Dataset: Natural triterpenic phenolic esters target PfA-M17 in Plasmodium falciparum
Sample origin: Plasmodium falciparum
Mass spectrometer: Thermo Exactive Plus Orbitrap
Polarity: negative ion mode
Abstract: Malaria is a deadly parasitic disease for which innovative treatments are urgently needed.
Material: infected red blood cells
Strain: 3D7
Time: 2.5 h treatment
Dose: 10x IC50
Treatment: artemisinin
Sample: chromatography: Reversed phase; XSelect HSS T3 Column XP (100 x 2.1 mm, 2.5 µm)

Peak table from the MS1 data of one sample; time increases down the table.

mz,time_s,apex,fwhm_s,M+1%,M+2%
96.969,3,7.2e5,7,-,-
96.969,9,7.2e5,3,-,-
116.928,16,9.6e5,16,-,-
155.001,21,7.8e5,3,-,-
155.001,28,8.4e5,29,-,-
96.969,28,7.0e5,6,-,-
96.969,31,6.3e5,3,-,-
174.956,37,4.2e5,8,-,-
116.928,39,1.2e6,5,-,-
174.956,44,3.9e5,10,-,-
116.928,45,1.3e6,11,-,-
96.969,45,6.6e5,8,-,-
234.975,45,4.2e5,11,-,-
226.144,48,5.0e5,17,-,-
236.991,49,4.3e5,4,12,15
202.025,49,9.2e5,4,19,9
343.035,49,4.5e5,3,25,33
299.005,50,4.5e5,2,-,-
283.027,51,2.3e6,5,5,15
365.030,51,1.3e6,5,11,13
447.033,51,1.2e6,5,17,11
142.019,52,3.8e6,4,-,-
141.013,52,4.6e5,3,-,-
156.990,55,2.9e6,6,-,-
116.928,60,6.5e5,14,-,-
141.004,60,5.4e5,4,6,-
141.028,60,4.2e5,3,-,-
141.013,61,2.7e6,2,-,-
305.012,61,5.5e5,10,8,-
223.013,62,7.6e5,10,7,-
225.023,63,9.3e5,14,-,-
141.004,63,6.0e5,2,-,-
141.029,63,5.5e5,3,-,-
141.004,67,1.1e6,3,-,-
387.014,67,4.0e5,6,-,-
141.037,67,4.0e5,6,-,-
797.539,68,5.4e5,12,20,-
387.011,68,4.7e5,7,-,-
715.537,68,3.9e5,13,-,-
723.524,68,3.8e5,8,-,-
140.998,69,6.5e5,3,-,-
140.970,70,1.2e6,6,-,-
141.061,70,6.8e5,6,-,-
141.025,70,5.2e5,9,-,-
333.053,70,3.7e5,22,-,-
223.023,70,1.3e6,5,-,-
223.013,70,9.2e5,17,-,-
682.020,70,4.4e5,12,26,-
305.032,71,3.8e5,15,-,-
797.037,71,3.6e6,19,23,-
756.036,71,1.1e6,15,49,-
251.050,71,4.4e5,26,-,-
169.047,72,1.7e6,12,5,-
674.033,72,8.1e5,7,-,-
140.778,72,7.7e5,7,-,-
127.001,72,4.7e5,7,-,-
731.009,72,4.2e6,10,18,-
582.977,72,1.0e6,7,15,14
764.023,72,9.7e5,11,68,-
723.022,72,9.5e5,11,17,-
500.975,72,9.0e5,7,16,18
418.972,72,8.4e5,6,13,12
336.969,72,6.2e5,6,-,-
664.980,73,9.6e5,7,16,-
746.983,73,8.2e5,9,23,13
772.010,74,5.2e5,11,33,-
154.061,74,1.5e6,3,-,-
141.028,74,1.2e6,5,-,-
173.103,74,1.1e6,5,-,-
184.058,75,8.7e5,4,-,-
102.056,75,6.0e5,4,-,-
299.004,75,4.3e5,2,24,-
266.061,75,4.2e5,4,-,-
156.990,75,4.0e6,3,-,-
217.002,75,1.3e6,2,7,-
283.027,75,1.3e6,3,9,13
236.064,75,1.1e6,5,-,-
365.030,75,8.6e5,3,9,-
145.060,75,6.5e5,2,-,-
255.106,75,4.8e5,6,-,-
201.024,76,1.1e6,3,8,15
381.008,76,5.0e5,3,-,-
268.040,76,7.8e5,3,6,-
238.030,76,6.5e5,3,6,-
350.043,76,5.3e5,3,-,-
320.032,76,5.2e5,3,-,-
377.054,76,4.3e5,3,-,-
186.037,77,3.2e6,3,5,-
213.048,77,2.6e6,3,6,-
156.027,77,2.2e6,3,4,-
309.067,77,1.3e6,3,12,-
295.051,77,7.6e5,3,-,-
391.069,77,7.0e5,3,10,-
252.045,77,4.7e5,3,-,-
156.027,78,2.1e6,3,5,-
170.043,78,1.9e6,3,5,-
127.051,78,8.1e5,2,5,-
263.096,78,6.9e5,5,13,-
272.085,78,4.8e5,3,-,-
155.001,78,3.5e6,5,2,3
104.035,78,2.5e6,4,4,-
130.050,78,2.0e6,2,-,-
401.096,78,1.7e6,3,12,-
321.079,78,1.7e6,4,13,-
161.045,78,1.6e6,2,-,-
88.040,78,1.4e6,5,5,-
89.024,78,1.1e6,2,-,-
200.053,78,8.6e5,3,8,-
254.087,78,8.5e5,3,8,25
180.058,78,8.0e5,2,-,-
113.035,78,7.6e5,5,5,-
483.098,78,5.8e5,3,14,-
391.125,78,5.7e5,3,13,-
215.032,78,5.3e5,2,-,-
284.097,79,2.8e6,3,10,5
405.141,79,1.5e6,5,13,6
311.108,79,1.4e6,3,10,25
143.034,79,1.0e6,2,-,-
181.071,79,6.4e5,9,6,-
364.114,79,6.2e5,3,10,-
348.119,79,4.3e5,3,10,-
128.035,79,3.8e5,5,-,-
334.104,79,3.7e5,3,10,-
298.113,79,2.6e6,4,10,-
118.050,79,2.4e6,4,5,-
268.102,79,1.6e6,3,11,-
101.024,79,7.0e5,3,-,-
579.172,79,4.9e5,7,18,-
310.113,79,4.5e5,5,17,29
383.159,80,3.0e6,5,15,4
118.050,80,2.2e6,5,5,-
130.050,80,2.1e6,2,5,-
104.035,80,1.2e6,3,-,-
113.024,80,1.1e6,5,7,-
369.143,80,6.7e5,6,15,-
359.118,80,6.6e5,7,13,-
333.078,81,1.9e6,6,8,6
238.088,81,1.4e6,8,-,-
143.034,81,1.1e6,4,9,-
131.034,81,4.8e5,7,5,-
89.024,81,2.0e6,6,4,-
119.034,81,1.9e6,7,-,-
113.024,81,1.2e6,2,7,-
149.045,82,3.9e5,9,-,-
130.050,82,1.4e6,3,-,-
180.058,82,1.1e6,2,4,-
419.168,82,5.2e5,6,-,-
237.095,83,2.6e6,9,2,53
735.267,83,8.2e5,6,-,-
713.285,83,6.2e5,5,30,11
237.115,83,4.4e5,3,10,-
477.174,83,4.3e5,6,17,8
215.032,83,8.8e5,8,-,-
335.067,83,4.1e5,9,-,-
143.034,84,1.0e6,4,-,-
114.055,84,5.7e5,2,-,-
180.059,85,1.0e6,7,-,-
131.046,85,9.1e5,4,-,-
142.019,85,6.6e5,3,-,-
116.928,85,4.0e5,4,-,-
658.253,86,5.7e5,5,27,7
140.011,86,3.6e6,2,-,-
294.118,86,8.2e5,6,11,-
502.158,86,5.7e5,8,18,-
114.055,87,1.7e6,3,6,-
87.045,87,4.0e6,3,-,-
131.045,87,9.6e5,7,-,-
118.050,87,8.2e5,5,-,-
155.001,87,5.7e5,9,-,-
114.056,88,1.5e6,3,7,-
422.141,88,9.3e5,8,15,-
119.034,88,7.7e5,6,-,-
603.221,88,7.2e5,6,18,-
378.109,89,1.4e6,8,10,4
222.014,89,1.1e6,3,-,-
320.074,89,8.2e5,7,-,-
561.174,89,3.8e5,8,22,-
425.144,89,3.5e6,9,14,2
145.061,90,3.8e6,3,-,-
608.209,90,5.7e5,9,20,4
242.084,90,7.7e5,5,7,15
323.076,91,4.0e6,11,-,-
281.029,91,8.1e5,9,5,-
506.141,91,6.1e5,8,-,-
507.146,92,5.9e5,13,13,-
272.089,92,5.3e5,12,10,-
242.085,92,5.8e5,9,-,-
405.079,94,5.5e5,13,-,-
222.014,95,1.8e6,15,-,-
324.081,96,2.4e6,18,-,-
116.071,97,1.8e6,2,-,-
140.011,97,4.3e6,4,-,-
406.084,97,4.5e5,16,-,-
142.019,98,7.8e5,23,-,-
217.002,99,6.9e5,7,-,-
87.045,100,4.3e6,4,-,-
299.136,100,8.8e5,6,11,-
198.074,100,2.5e6,7,8,1
156.990,100,9.6e5,9,-,-
96.969,100,4.0e5,12,-,-
